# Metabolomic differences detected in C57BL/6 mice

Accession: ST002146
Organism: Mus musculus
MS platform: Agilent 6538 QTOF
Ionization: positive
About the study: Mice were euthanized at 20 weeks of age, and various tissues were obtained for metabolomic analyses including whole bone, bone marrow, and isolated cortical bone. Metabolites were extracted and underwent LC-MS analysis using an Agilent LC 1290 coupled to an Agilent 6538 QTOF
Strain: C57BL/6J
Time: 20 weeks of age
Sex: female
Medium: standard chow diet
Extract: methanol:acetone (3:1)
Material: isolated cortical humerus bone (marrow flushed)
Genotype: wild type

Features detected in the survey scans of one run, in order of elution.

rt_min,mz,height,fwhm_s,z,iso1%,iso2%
20.37,245.095,1.5e3,12,-,-,-
20.42,120.964,5.8e3,20,-,-,-
20.44,195.909,3.4e3,87,-,-,-
20.48,128.069,1.8e3,15,-,-,-
20.51,240.953,1.8e3,19,-,-,-
20.55,178.024,1.8e3,22,-,-,-
20.55,301.140,1.4e3,11,-,-,-
20.55,143.995,1.3e3,11,-,-,-
20.57,123.962,5.8e3,49,-,-,-
20.57,190.927,1.3e3,25,-,-,-
20.57,277.210,1.3e3,31,-,-,-
20.60,193.928,2.4e3,7,-,-,-
20.60,226.901,2.0e3,19,-,-,-
20.67,204.884,1.2e3,41,-,-,-
20.69,100.953,7.6e3,19,-,-,-
20.69,141.953,7.3e3,40,-,-,-
20.69,108.957,3.9e3,90,-,-,-
20.69,158.976,3.3e3,35,-,-,-
20.69,149.905,2.3e3,41,-,-,-
20.71,243.936,1.6e3,106,-,-,-
20.71,279.223,1.3e3,5,-,-,-
20.76,161.981,1.3e3,14,-,-,-
20.76,120.078,1.2e3,14,-,-,-
20.78,138.101,1.9e3,23,-,-,-
20.78,110.056,1.7e3,34,-,-,-
20.80,245.095,1.7e3,14,-,-,-
20.85,176.926,4.9e3,159,-,-,-
20.85,116.928,3.4e3,27,-,-,-
20.87,117.931,3.6e3,174,-,-,-
20.87,150.912,2.3e3,19,-,-,-
20.89,1521.953,1.5e3,225,-,-,-
20.89,156.887,1.5e3,16,-,-,-
20.89,239.234,1.4e3,79,-,-,-
20.91,114.951,3.5e3,59,-,-,-
20.91,148.906,2.2e3,16,-,-,-
20.91,240.953,1.9e3,30,-,-,-
20.91,130.155,1.7e3,15,-,-,-
20.94,141.957,5.9e3,16,-,-,-
20.94,413.261,3.6e3,102,-,-,-
20.94,193.923,1.8e3,15,-,-,-
20.94,161.977,1.7e3,44,-,-,-
20.94,220.932,1.5e3,30,-,-,-
20.94,167.913,1.3e3,41,-,-,-
20.94,208.906,1.2e3,49,-,-,-
20.96,142.974,3.2e3,78,-,-,-
20.96,301.134,2.1e3,20,-,-,-
20.96,149.901,1.8e3,20,-,-,-
20.96,297.164,1.6e3,82,-,-,-
20.96,1543.934,1.5e3,35,-,-,-
20.96,198.909,1.3e3,18,-,-,-
21.01,114.955,2.7e3,19,-,-,-
21.03,100.928,6.6e3,12,-,-,-
21.03,217.097,4.0e3,12,-,-,-
21.03,158.972,3.3e3,7,-,-,-
21.03,161.981,1.8e3,14,-,-,-
21.03,231.905,1.7e3,63,-,-,-
21.05,190.927,1.3e3,29,-,-,-
21.07,245.095,1.4e3,7,-,-,-
21.07,277.210,1.4e3,25,-,-,-
21.07,191.952,1.3e3,23,-,-,-
21.12,137.102,1.3e3,11,-,-,-
21.16,353.263,3.2e3,131,1,25,-
21.16,149.905,1.9e3,11,-,-,-
21.16,150.933,1.3e3,8,-,-,-
21.16,441.294,1.3e3,44,-,-,-
21.16,110.067,1.3e3,22,-,-,-
21.21,425.210,1.9e3,42,-,-,-
21.23,136.057,3.9e3,91,-,-,-
21.23,130.998,3.2e3,19,-,-,-
21.26,149.042,2.1e3,139,-,-,-
21.26,301.134,1.9e3,46,-,-,-
21.30,109.099,1.7e3,25,-,-,-
21.30,381.291,1.6e3,102,1,34,-
21.30,248.893,1.2e3,50,-,-,-
21.32,158.972,2.1e3,16,-,-,-
21.32,102.951,1.4e3,37,-,-,-
21.32,414.266,1.2e3,29,-,-,-
21.37,257.242,4.2e3,353,-,-,-
21.37,285.276,3.7e3,16,-,-,-
21.37,120.968,2.6e3,7,-,-,-
21.37,323.221,1.6e3,11,-,-,-
21.37,305.148,1.2e3,8,-,-,-
21.39,321.236,1.2e3,86,-,-,-
21.41,111.940,1.5e3,16,-,-,-
21.41,250.174,1.3e3,44,-,-,-
21.46,291.187,1.2e3,12,-,-,-
21.69,262.918,1.4e3,20,-,-,-
21.69,319.219,1.3e3,71,-,-,-
21.71,269.129,1.4e3,18,-,-,-
21.71,288.918,1.1e3,54,-,-,-
21.73,198.125,1.3e3,12,-,-,-
21.78,102.053,1.2e3,8,-,-,-
21.82,161.101,1.2e3,22,-,-,-
21.87,349.176,1.4e3,20,-,-,-
21.87,123.962,1.2e3,12,-,-,-
21.89,267.113,1.5e3,116,-,-,-
21.89,198.121,1.2e3,14,-,-,-
21.91,419.855,1.2e3,20,-,-,-
21.94,142.945,1.3e3,29,-,-,-
21.96,621.746,1.4e3,20,-,-,-
21.98,110.056,1.3e3,64,-,-,-
22.00,648.769,1.6e3,12,-,-,-
22.00,249.899,1.5e3,7,-,-,-
22.00,213.139,1.4e3,7,-,-,-
22.00,708.717,1.3e3,14,-,-,-
22.03,250.900,4.7e3,20,-,-,-
22.03,308.859,3.2e3,20,-,-,-
22.03,590.809,2.1e3,22,-,-,-
22.03,733.737,1.6e3,5,-,-,-
22.03,451.788,1.2e3,22,-,-,-
22.03,681.695,1.1e3,8,-,-,-
22.03,878.677,1.1e3,12,-,-,-
22.05,362.897,4.5e3,12,-,-,-
22.05,420.853,3.3e3,19,-,-,-
22.05,447.872,2.7e3,14,-,-,-
22.05,590.801,2.5e3,16,-,-,-
22.05,393.833,2.5e3,20,-,-,-
22.05,223.878,2.1e3,26,-,-,-
22.05,395.830,1.7e3,14,-,-,-
22.05,478.815,1.6e3,15,-,-,-
22.05,301.134,1.5e3,5,-,-,-
22.05,422.854,1.5e3,14,-,-,-
22.05,623.742,1.4e3,18,-,-,-
22.05,451.796,1.3e3,15,-,-,-
22.05,793.699,1.2e3,11,-,-,-
22.05,845.741,1.2e3,12,-,-,-
22.05,439.819,1.2e3,18,-,-,-
22.05,269.129,1.2e3,10,-,-,-
22.05,453.786,1.2e3,20,-,-,-
22.07,335.872,6.0e3,22,-,-,-
22.07,184.883,4.1e3,7,-,-,-
22.07,505.829,3.9e3,15,-,-,-
22.07,165.922,3.7e3,15,-,-,-
22.07,310.855,2.5e3,20,-,-,-
22.07,281.839,1.6e3,20,-,-,-
22.07,167.917,1.6e3,19,-,-,-
22.07,650.763,1.3e3,15,-,-,-
22.07,439.812,1.2e3,12,-,-,-
22.10,192.941,5.1e3,22,-,-,-
22.10,277.917,5.0e3,20,-,-,-
22.10,337.870,2.4e3,19,-,-,-
22.10,563.787,2.2e3,15,-,-,-
22.10,334.879,1.7e3,30,-,-,-
22.10,283.833,1.4e3,34,-,-,-
22.10,256.261,1.3e3,19,-,-,-
22.10,345.902,1.3e3,25,-,-,-
22.10,480.803,1.3e3,8,-,-,-
22.12,158.066,2.2e3,20,-,-,-
22.12,354.840,1.7e3,18,-,-,-
22.12,146.081,1.2e3,26,-,-,-
22.14,123.939,1.5e3,16,-,-,-
22.14,269.860,1.4e3,23,-,-,-
22.16,192.155,4.8e3,123,1,21,-
22.16,133.072,2.1e3,19,-,-,-
22.16,413.891,1.8e3,10,-,-,-
22.16,386.873,1.4e3,25,-,-,-
22.16,256.255,1.3e3,20,-,-,-
22.16,196.860,1.2e3,19,-,-,-
22.19,172.089,2.2e3,44,-,-,-
22.19,260.925,1.7e3,18,-,-,-
22.19,454.861,1.2e3,20,-,-,-
22.19,225.875,1.2e3,30,-,-,-
22.21,175.118,2.5e3,18,-,-,-
22.21,318.884,1.7e3,20,-,-,-
22.21,297.164,1.7e3,41,-,-,-
22.21,301.895,1.5e3,33,-,-,-
22.23,151.121,3.4e3,11,-,-,-
22.23,301.134,1.6e3,15,-,-,-
22.23,376.842,1.1e3,25,-,-,-
22.25,242.840,1.7e3,16,-,-,-
22.25,338.337,1.7e3,48,-,-,-
22.25,113.105,1.3e3,44,-,-,-
22.25,464.885,1.3e3,15,-,-,-
22.28,174.143,3.1e3,94,-,-,-
22.28,213.139,1.6e3,15,-,-,-
22.28,327.172,1.3e3,10,-,-,-
22.30,184.887,8.5e3,15,-,-,-
22.30,175.952,3.5e3,19,-,-,-
22.30,438.194,2.7e3,23,-,-,-
22.30,189.134,1.9e3,30,-,-,-
22.30,453.157,1.7e3,11,-,-,-
22.30,460.262,1.4e3,30,-,-,-
22.30,328.910,1.2e3,22,-,-,-
22.30,396.904,1.2e3,8,-,-,-
22.32,162.992,2.8e3,12,-,-,-
22.32,369.880,2.0e3,48,-,-,-
22.32,116.102,2.0e3,14,-,-,-
22.32,453.164,1.9e3,19,-,-,-
22.32,165.135,1.7e3,34,-,-,-
22.32,385.287,1.4e3,16,-,-,-
22.32,590.826,1.2e3,15,-,-,-
22.32,163.125,1.2e3,15,-,-,-
22.32,235.905,1.1e3,22,-,-,-
22.35,176.062,2.6e3,15,-,-,-
22.35,252.871,2.1e3,26,-,-,-
22.35,303.135,1.6e3,16,-,-,-
22.35,271.147,1.2e3,15,-,-,-
22.37,215.119,3.0e3,30,-,-,-
22.37,404.905,2.7e3,12,-,-,-
22.37,180.147,2.1e3,25,-,-,-
